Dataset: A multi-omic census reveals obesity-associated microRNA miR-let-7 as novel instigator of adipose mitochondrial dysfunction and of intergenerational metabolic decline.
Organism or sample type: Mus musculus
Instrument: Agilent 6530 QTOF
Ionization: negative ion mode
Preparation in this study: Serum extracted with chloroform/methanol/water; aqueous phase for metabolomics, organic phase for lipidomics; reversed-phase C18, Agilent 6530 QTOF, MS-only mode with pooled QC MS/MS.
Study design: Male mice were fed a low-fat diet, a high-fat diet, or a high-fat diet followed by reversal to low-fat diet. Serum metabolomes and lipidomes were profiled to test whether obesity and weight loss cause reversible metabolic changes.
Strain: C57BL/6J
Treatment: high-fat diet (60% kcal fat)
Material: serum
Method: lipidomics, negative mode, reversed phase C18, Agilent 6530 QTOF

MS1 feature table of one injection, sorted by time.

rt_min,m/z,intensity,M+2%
4.30,417.039,1.1e3,-
4.31,670.527,1.2e3,-
4.32,422.141,2.0e3,-
4.32,941.557,1.1e3,-
4.32,847.539,2.3e3,-
4.32,337.235,1.8e3,-
4.32,155.006,1.8e3,-
4.32,628.503,1.7e3,-
4.32,269.249,1.6e3,-
4.32,1081.690,1.3e3,-
4.32,983.009,1.3e3,-
4.33,878.620,2.8e3,25
4.33,224.028,2.3e3,-
4.33,589.454,2.0e3,-
4.33,217.126,1.7e3,-
4.33,730.547,1.4e3,-
4.33,715.038,1.1e3,-
4.34,876.599,1.1e3,-
4.37,155.033,1.1e3,-
4.37,917.539,1.7e3,-
4.37,953.543,1.5e3,-
4.37,621.004,1.4e3,-
4.37,423.150,1.4e3,-
4.37,300.014,1.3e3,-
4.39,772.526,1.7e3,-
4.39,397.334,1.4e3,-
4.40,785.580,2.1e3,-
4.40,953.535,1.5e3,-
4.40,909.551,1.4e3,-
4.40,721.503,1.3e3,-
4.40,203.035,1.2e3,-
4.41,736.514,1.4e3,-
4.42,545.017,3.2e3,-
4.42,773.537,2.0e3,-
4.42,202.035,1.1e3,-
4.42,766.541,3.5e3,-
4.43,393.300,2.6e3,-
4.43,627.020,2.5e3,-
4.43,388.033,1.4e3,-
4.43,219.010,1.3e3,-
4.43,786.581,1.3e3,-
4.44,393.304,2.2e3,-
4.44,892.552,1.7e3,-
4.44,817.552,1.1e3,-
4.44,792.561,1.1e3,-
4.45,874.584,2.4e3,-
4.46,791.547,1.7e3,-
4.46,455.016,1.2e3,-
4.46,358.999,1.1e3,-
4.47,423.151,1.5e3,-
4.48,712.920,2.6e3,-
4.48,337.238,1.4e3,-
4.48,160.978,1.3e3,-
4.49,197.054,2.1e3,-
4.49,897.551,1.7e3,-
4.50,870.554,1.5e3,-
4.50,160.065,1.3e3,-
4.50,810.533,1.1e3,-
4.51,1065.704,2.3e3,30
4.51,321.006,1.1e3,-
4.52,373.015,1.9e3,-
4.52,913.584,1.9e3,36
4.52,696.544,1.7e3,-
4.52,335.039,1.6e3,-
4.52,869.556,1.1e3,-
4.52,291.012,2.7e3,-
4.52,422.135,2.4e3,-
4.52,253.033,1.4e3,-
4.52,285.188,1.2e3,-
4.52,203.034,1.2e3,-
4.52,294.187,1.1e3,-
4.53,756.564,2.1e3,-
4.53,269.094,1.6e3,-
4.53,253.037,1.5e3,-
4.53,363.254,1.1e3,-
4.54,179.060,1.8e3,-
4.54,1089.595,1.8e3,27
4.54,337.237,1.8e3,-
4.54,223.146,1.5e3,-
4.54,482.155,1.3e3,-
4.54,697.545,1.2e3,-
4.54,1247.582,1.2e3,-
4.54,1165.575,1.2e3,-
4.55,1007.591,3.3e3,25
4.55,1001.573,3.0e3,-
4.55,224.029,2.4e3,-
4.55,419.318,2.0e3,-
4.55,283.041,1.6e3,-
4.55,129.061,1.1e3,-
4.55,101.024,1.1e3,-
4.56,1083.574,2.2e3,-
4.56,401.141,1.6e3,-
4.56,642.491,1.3e3,-
4.56,765.577,1.2e3,-
4.56,823.571,1.2e3,-
4.57,737.539,3.3e3,56
4.57,400.150,3.0e3,-
4.57,1452.853,2.8e3,45
4.57,1464.145,2.3e3,41
4.57,181.075,2.2e3,-
4.57,375.183,2.0e3,-
4.57,197.056,1.5e3,-
4.57,821.583,1.3e3,-
4.57,819.543,1.2e3,-
4.57,1025.554,2.2e3,-
4.57,269.252,1.7e3,-
4.57,792.547,1.4e3,-
4.58,461.366,3.4e3,-
4.58,860.603,2.9e3,-
4.58,340.129,1.7e3,-
4.58,174.006,1.5e3,-
4.59,744.563,3.4e3,-
4.59,430.161,2.0e3,-
4.59,1330.063,1.8e3,41
4.59,521.383,1.4e3,-
4.59,777.591,1.3e3,-
4.61,1588.109,2.7e3,46
4.61,997.559,1.2e3,-
4.61,555.449,1.1e3,-
4.61,1257.006,1.1e3,-
4.61,798.539,2.5e3,-
4.61,217.126,1.7e3,-
4.61,720.521,1.2e3,48
4.62,983.521,1.9e3,-
4.63,986.481,1.2e3,-
4.63,481.390,1.1e3,-
4.64,943.529,2.2e3,-
4.64,754.545,1.7e3,-
4.64,985.491,1.2e3,-
4.65,779.563,3.0e3,-
4.66,984.522,1.2e3,-
4.66,929.563,1.2e3,-
4.66,1044.541,2.6e3,-
4.66,1021.527,1.6e3,-
4.67,1601.104,1.2e3,-
4.68,764.557,1.7e3,-
4.68,997.567,1.3e3,35
4.68,984.530,1.1e3,-
4.69,1066.524,2.5e3,24
4.69,874.549,1.7e3,81
4.69,844.579,1.4e3,-
4.69,898.582,1.2e3,-
4.69,850.570,1.1e3,-
4.70,239.100,2.8e3,-
4.70,1147.525,2.6e3,33
4.70,776.586,2.4e3,-
4.71,1131.557,3.4e3,-
4.71,653.516,2.9e3,-
4.71,269.251,1.9e3,-
4.71,1213.557,1.6e3,-
4.71,367.360,1.3e3,-
4.71,579.401,1.2e3,-
4.71,760.558,1.1e3,-
4.71,711.518,1.1e3,-
4.72,454.122,2.5e3,-
4.72,978.569,1.6e3,-
4.72,560.477,1.3e3,-
4.73,285.185,1.5e3,-
4.73,254.223,1.3e3,-
4.73,508.373,1.2e3,-
4.74,499.177,2.2e3,-
4.74,858.584,1.9e3,-
4.74,161.048,1.4e3,-
4.74,490.285,1.1e3,-
4.75,113.992,2.1e3,-
4.75,269.092,2.1e3,-
4.75,130.948,2.0e3,-
4.75,101.937,1.8e3,-
4.75,719.543,1.6e3,-
4.75,197.057,1.6e3,-
4.75,431.175,1.5e3,-
4.76,430.161,2.9e3,-
4.76,718.558,2.8e3,-
4.76,423.139,2.5e3,-
4.76,857.575,1.9e3,-
4.76,283.113,1.7e3,-
4.76,215.041,1.7e3,-
4.76,397.339,1.2e3,-
4.76,625.479,1.1e3,-
4.76,421.160,3.5e3,-
4.76,559.473,3.1e3,-
4.76,732.563,2.2e3,-
4.76,342.121,2.0e3,-
4.76,539.378,1.9e3,-
4.76,491.380,1.9e3,-
4.76,446.376,1.9e3,-
4.76,354.209,1.8e3,-
4.76,944.562,1.8e3,-
4.76,421.222,1.6e3,-
4.76,249.156,1.4e3,-
4.76,398.235,1.2e3,-
4.76,467.305,1.2e3,-
4.77,746.578,2.5e3,-
4.77,790.535,2.4e3,-
4.77,381.233,2.4e3,-
4.77,837.555,2.1e3,-
4.77,485.280,2.0e3,-
4.77,221.007,1.9e3,-
4.77,359.010,1.8e3,-
4.77,817.562,1.7e3,-
